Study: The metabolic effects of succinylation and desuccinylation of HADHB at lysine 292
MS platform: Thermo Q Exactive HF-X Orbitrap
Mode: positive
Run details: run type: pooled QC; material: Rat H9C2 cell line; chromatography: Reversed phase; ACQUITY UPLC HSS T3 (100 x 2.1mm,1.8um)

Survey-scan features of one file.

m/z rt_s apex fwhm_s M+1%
119.0732 142 1.2e7 5 -
273.1688 142 1.0e7 6 26
219.0805 146 1.2e7 6 9
300.2019 158 2.2e7 6 13
283.1751 158 1.8e7 5 13
305.1564 158 3.8e7 6 22
180.1021 158 1.5e7 5 12
298.0967 161 3.6e8 6 13
136.0620 161 5.4e7 6 6
88.0763 161 1.7e7 255 -
290.1510 161 3.6e7 5 32
379.2168 161 2.0e7 5 51
114.0919 163 5.6e7 7 6
130.1592 167 4.0e7 6 8
621.3214 168 1.1e8 9 1
709.7938 168 4.2e7 9 11
621.0666 168 3.4e7 10 19
709.6522 168 1.7e7 8 -
710.5041 168 1.7e7 9 -
552.3971 168 1.6e7 7 -
621.9461 168 1.3e7 10 -
621.5722 169 8.0e7 9 -
710.0779 169 6.1e7 9 -
710.2199 169 4.8e7 8 -
710.3620 169 2.8e7 10 -
828.0843 169 1.5e7 8 -
552.5085 169 1.5e7 10 -
431.7100 169 1.1e7 5 42
621.4476 170 1.0e8 9 -
621.1934 170 8.1e7 9 64
709.9358 170 6.5e7 9 2
621.8215 170 2.6e7 9 -
327.2014 170 1.6e7 5 17
552.6197 170 1.1e7 9 -
828.4281 170 1.1e7 9 -
344.2279 170 3.7e7 5 17
349.1829 170 1.5e7 5 17
154.9904 172 1.3e7 170 -
198.0973 173 4.5e8 6 5
195.0880 173 1.5e8 6 8
83.0610 173 1.2e8 40 -
431.2249 174 2.5e7 5 -
431.0270 174 2.2e7 5 -
431.4259 174 1.8e7 5 -
538.7799 174 1.3e7 5 -
388.2536 181 4.4e7 6 19
371.2272 181 1.2e7 6 19
432.2788 189 3.5e7 6 22
110.0205 189 3.4e7 248 -
180.1021 193 2.0e7 6 10
338.1963 193 1.4e7 5 43
241.1095 195 1.1e7 6 26
476.3080 197 2.3e7 6 23
233.0948 198 1.5e7 7 11
520.3317 204 1.3e7 6 22
276.1270 206 9.6e7 6 14
353.1178 211 3.0e8 9 19
375.0980 211 1.1e7 10 -
472.6087 212 1.4e7 6 78
355.1108 213 1.3e7 9 -
160.0430 214 1.5e7 9 -
122.0606 221 2.6e7 5 8
204.1053 227 1.1e7 5 10
309.1261 237 1.6e8 7 18
355.0634 238 4.7e7 9 23
165.1025 240 1.9e7 5 9
218.2112 244 1.5e7 6 15
83.0610 246 1.4e8 87 -
281.0058 247 4.3e8 7 14
243.0879 247 6.6e7 5 12
190.0709 248 1.6e7 5 9
333.1463 249 2.3e7 6 18
456.1276 253 1.0e7 7 26
163.1332 254 5.4e7 16 9
185.1148 254 3.0e7 20 7
290.1428 256 1.2e7 5 13
331.2062 266 4.2e7 5 21
152.0162 274 2.1e8 5 7
193.0435 274 1.5e7 6 11
83.0610 279 1.4e8 9 -
304.1573 282 2.8e7 5 15
160.0430 283 3.5e7 5 6
335.1066 283 3.5e7 5 18
176.0702 283 2.4e7 5 10
197.0807 286 4.2e7 4 11
472.1566 289 3.1e7 4 24
230.1752 289 1.0e7 4 12
367.1315 291 1.9e7 5 19
188.1641 295 2.6e7 4 11
246.2430 295 1.9e7 7 14
216.1957 295 1.5e7 4 13
80.0500 295 1.1e7 11 -
101.0601 304 1.1e7 13 -
144.1382 309 1.2e7 4 -
244.1902 311 1.3e8 4 14
226.1798 311 1.3e8 4 14
266.1723 311 1.9e7 4 17
198.1857 311 1.7e7 4 13
80.0500 314 1.1e7 10 -
179.0636 315 1.4e7 4 9
195.1379 315 1.1e7 8 14
163.0393 317 1.7e7 8 9
528.2371 321 2.6e7 4 28
213.1429 322 1.1e7 9 29
246.1516 323 3.9e7 7 14
558.2295 324 1.7e7 4 34
251.1282 325 1.5e7 4 14
377.2975 328 2.5e7 5 36
274.2745 334 1.0e9 9 19
102.0345 334 3.2e7 220 -
199.0014 336 1.2e7 74 -
205.1433 336 1.7e7 7 11
318.2995 337 7.3e8 9 21
228.1493 337 3.2e7 4 16
87.0446 337 1.9e7 8 -
362.3264 339 2.2e8 8 21
230.2482 339 4.4e7 11 17
406.3515 340 5.5e7 8 25
384.3092 340 1.1e7 8 23
112.0183 341 3.0e7 83 -
131.5338 341 2.1e7 67 -
290.2690 341 1.8e7 11 18
450.3783 342 1.2e7 11 25
192.1382 343 1.7e7 5 14
166.1229 343 1.3e7 5 -
343.2947 343 1.1e7 4 22
83.0610 344 1.9e8 115 6
228.1955 346 2.3e8 6 14
250.1782 346 1.8e7 6 16
211.1695 346 1.3e7 5 14
229.1795 346 1.1e7 7 15
111.0207 348 6.8e7 88 -
260.1680 351 1.3e7 10 18
244.2637 351 1.1e7 17 18
216.1956 352 3.8e7 4 14
342.1906 352 1.3e7 3 18
145.0649 352 1.3e7 4 10
158.1538 352 4.0e7 4 10
223.0640 354 3.2e8 4 -
224.0631 354 5.6e7 4 -
264.0905 354 3.3e7 4 -
225.0606 354 3.2e7 4 12
248.0592 354 1.7e7 4 -
225.0424 354 1.6e7 4 -
89.0714 354 1.1e7 58 -
288.2894 355 9.6e7 10 18
80.0501 355 1.2e7 29 -
285.0888 355 1.1e7 4 18
225.1964 356 4.3e7 4 12
255.1597 356 1.3e7 4 -
292.2343 357 7.1e8 3 21
291.2282 357 5.0e7 4 -
333.2602 357 2.8e7 3 21
825.6339 358 4.9e8 4 71
430.3459 358 2.5e8 6 36
842.6629 358 1.1e8 4 76
395.3084 358 5.9e7 6 30
807.6236 358 5.0e7 3 69
91.8464 358 1.1e7 3 -
359.2876 359 7.3e8 5 34
377.2974 359 6.4e8 6 38
358.2810 359 2.0e8 6 -
342.1906 359 3.0e7 4 20
145.0648 359 2.6e7 5 -
376.2922 359 1.8e7 6 -
341.2786 359 1.8e7 6 35
91.7350 359 1.5e7 3 -
824.6294 359 1.1e7 3 -
80.0501 360 1.3e7 32 -
761.5832 363 1.5e7 14 -
172.1696 367 3.5e7 5 10
297.1319 371 5.0e7 6 17
402.2411 371 1.4e7 5 30
94.0658 371 1.1e7 344 -
302.3063 373 4.3e7 8 22
415.2122 373 1.8e7 5 28
235.1696 373 1.4e7 5 16
253.1806 373 1.2e7 5 18
327.0079 377 3.0e7 5 10
436.2276 377 2.4e7 5 32
98.9845 378 1.6e7 8 -
140.0110 378 1.1e7 8 -
133.0648 380 1.7e7 7 11
310.1641 381 1.9e8 5 17
431.2051 381 2.2e7 5 24
282.2792 382 4.3e7 6 18
300.2891 382 3.8e7 6 23
178.1224 382 1.3e7 5 -
203.1066 382 1.1e7 5 13
468.3088 382 1.1e8 6 24
315.1193 382 2.3e7 6 14
293.1376 383 3.0e8 6 19
145.0649 383 2.3e8 5 10
163.0751 383 4.4e7 6 11
205.0864 383 3.7e7 6 12
205.1226 383 2.6e7 6 16
437.1930 383 2.4e7 6 24
415.2124 384 5.3e8 6 28
432.2372 384 1.5e8 6 26
119.0857 384 7.8e7 6 12
135.0803 384 4.8e7 5 9
375.3304 384 3.2e7 4 23
281.1372 384 2.5e7 6 22
460.2705 384 2.1e7 6 31
91.0545 384 1.8e7 6 12
846.4449 384 1.7e7 4 51
531.2742 384 1.7e7 4 -
372.3131 384 1.4e7 5 28
453.1655 384 1.3e7 5 25
492.3066 384 1.1e7 10 36
316.3205 385 3.2e7 8 21
107.0857 385 1.1e7 6 -
500.2760 385 3.6e7 8 29
209.1905 387 5.9e7 6 17
542.3215 387 3.0e7 6 33
250.2164 387 2.2e7 5 19
135.1172 387 1.2e7 5 -
153.1271 387 1.0e7 6 -
180.1384 388 2.2e8 5 13
191.1797 388 2.6e7 5 20
518.3241 388 1.6e7 7 -
263.2219 388 1.5e7 5 -
546.3216 388 1.2e7 7 30
280.2488 388 1.2e7 5 19
302.3057 388 1.2e7 7 -
324.2733 389 2.6e7 5 18
307.2469 389 2.4e7 6 22
253.1615 389 1.4e7 6 17
304.2995 389 1.0e7 7 26
768.5527 389 1.0e7 36 -
750.5464 390 2.5e7 46 -
452.2775 390 1.8e7 7 26
412.3258 390 1.5e7 5 27
80.0501 390 1.1e7 29 -
233.1177 390 1.2e9 6 16
368.2999 390 2.9e7 5 18
398.3261 390 1.1e7 7 41
244.2269 391 1.5e8 5 14
724.5242 391 1.7e7 46 -
752.5603 392 1.4e7 46 -
494.3236 393 3.4e8 8 28
361.3028 395 1.7e8 4 -
362.3075 395 7.1e7 4 22
360.2986 395 4.0e7 4 -
379.3153 395 1.3e7 4 40
389.3440 395 1.1e7 5 22
482.3234 396 5.1e7 7 27
526.2932 396 1.1e8 6 30
288.1999 396 2.4e7 13 16
751.5411 396 1.2e7 46 -
772.5844 397 1.5e7 25 -
184.0729 397 1.4e7 39 -
502.2939 398 1.7e8 8 29
330.3372 398 6.7e7 7 21
568.3371 398 5.3e7 5 36
478.2948 398 1.9e7 6 32
420.3409 399 2.5e8 6 41
520.3376 399 2.2e8 6 29
544.3401 399 1.7e8 6 31
703.5730 399 1.4e8 44 46
732.5542 399 1.2e8 38 43
438.3527 399 1.2e8 6 46
786.5948 399 9.2e7 39 52
419.3343 399 6.3e7 6 -
782.5717 399 5.5e7 26 52
875.6922 399 5.0e7 5 -
876.6946 399 4.8e7 5 48
718.5835 399 2.5e7 24 45
774.6021 399 1.4e7 22 42
730.5317 399 1.3e7 24 -
345.3078 399 1.3e7 6 35
806.5649 399 1.3e7 36 56
766.5776 399 1.1e7 19 -
760.5798 399 2.1e8 28 44
758.5679 399 8.2e7 37 42
734.5711 399 6.4e7 28 39
706.5364 399 4.2e7 22 41
705.5908 399 3.8e7 43 30
784.5852 399 3.7e7 27 43
808.5846 399 3.5e7 26 47
810.5997 399 3.4e7 25 44
746.5597 399 3.2e7 28 46
731.6097 399 2.2e7 48 -
720.5410 399 1.4e7 25 40
744.5893 399 1.3e7 13 42
223.0640 399 1.3e7 5 -
756.5516 399 1.2e7 19 42
689.5620 399 1.0e7 29 53
701.5644 400 1.2e7 4 -
217.1591 402 2.1e8 4 19
298.3093 402 5.2e7 10 20
200.2005 402 3.8e7 4 15
137.0961 402 1.2e7 4 -
528.3089 402 7.8e7 7 28
508.3404 402 4.3e7 6 30
570.3573 403 3.0e7 5 33
366.2861 403 3.0e7 5 19
233.1538 403 1.1e7 5 -
199.1688 404 5.8e7 4 15
410.3108 404 3.1e7 4 21
454.3388 404 1.4e7 4 24
349.2562 404 1.4e7 5 22
403.3608 405 4.5e9 7 26
400.3429 405 4.8e7 7 33
100.8377 405 3.7e7 7 -
100.8418 405 3.4e7 6 -
805.7175 405 2.6e7 4 -
402.3540 405 1.7e7 6 -
341.2681 405 1.7e7 7 20
338.1968 405 1.7e7 6 24
426.3438 405 6.5e7 4 22
338.2901 405 5.9e7 5 22
276.1592 405 3.9e7 4 16
321.2637 405 3.8e7 5 21
470.3664 405 3.3e7 4 30
514.3941 405 2.1e7 5 30
365.2883 405 2.0e7 4 -
806.7107 405 1.1e7 4 -
343.2472 405 1.1e7 5 -
526.5278 406 1.9e8 5 -
527.5345 406 1.2e8 5 24
525.5238 406 1.2e8 5 -
382.3155 406 9.4e7 4 20
524.5163 406 4.3e7 5 -
291.1961 406 2.4e7 4 -
387.2692 406 1.7e7 4 19
431.2965 406 1.2e7 4 -
523.5056 406 1.0e7 5 -
454.2926 408 4.2e7 5 27
321.1701 408 2.9e7 4 22
546.3565 408 2.4e7 6 30
145.0648 408 2.0e7 4 -
496.3414 409 4.3e8 5 25
762.5993 411 2.1e7 7 -
707.5403 411 1.4e7 10 -
735.5772 413 1.9e7 4 -
235.1697 413 1.3e7 4 16
249.1851 413 1.2e7 4 -
701.5580 413 1.1e7 16 -
426.3619 414 1.7e7 6 26
480.3080 414 4.8e7 5 25
522.3566 415 3.1e8 4 28
83.0610 415 2.7e7 4 -
410.3105 415 1.4e7 5 -
438.2986 416 9.8e7 4 23
480.3455 416 1.7e7 4 -
616.4645 417 7.2e7 4 30
660.4914 417 2.6e7 3 -
704.5148 417 1.3e7 3 -
291.2524 417 5.8e8 4 18
308.2789 417 4.2e8 3 20
528.4134 417 3.0e8 5 31
572.4394 417 1.3e8 3 33
313.2349 417 8.0e7 3 19
247.2270 417 2.9e7 3 -
151.0964 417 2.4e7 4 -
577.3894 417 2.0e7 4 36
511.3839 417 1.7e7 3 -
329.2094 417 1.5e7 4 -
549.3376 417 1.5e7 4 -
484.3830 418 6.6e8 6 28
423.3315 418 2.1e8 7 24
467.3582 418 6.2e7 5 21
533.3639 418 5.2e7 4 32
505.3112 418 2.7e7 9 30
133.0859 418 1.1e7 7 -
440.3600 419 1.3e9 7 24
335.2779 419 1.2e9 7 21
379.3040 419 6.3e8 7 22
445.3120 419 3.1e8 7 27
357.2605 419 2.0e8 12 20
489.3415 419 1.3e8 5 30
195.1230 419 2.4e7 8 -
239.1491 419 1.9e7 7 -
110.0868 419 1.1e7 8 -
401.2862 420 3.9e8 10 22
417.2592 420 6.1e7 11 23
99.0805 420 1.7e7 9 -
380.3370 420 1.7e7 13 -
468.3917 420 1.4e7 12 40
396.3317 420 2.0e9 8 21
352.3068 420 1.1e9 10 21
373.2357 420 4.0e7 11 25
99.0845 420 1.4e7 7 -
461.2877 421 4.5e7 10 24
424.3619 423 2.3e7 12 -
326.3774 423 1.8e7 8 24
338.3401 424 4.0e7 6 28
762.5922 424 1.1e7 10 32
734.5619 426 2.2e7 11 -
104.1075 428 9.8e7 23 5
718.5259 429 2.2e7 5 39
674.5051 429 4.0e7 4 36
586.4534 430 9.6e7 4 34
630.4766 430 6.6e7 5 39
766.5209 430 1.8e7 5 46
498.4016 431 1.7e8 4 28
542.4234 431 1.2e8 4 31
678.4803 431 5.2e7 5 40
503.3510 431 3.5e7 4 31
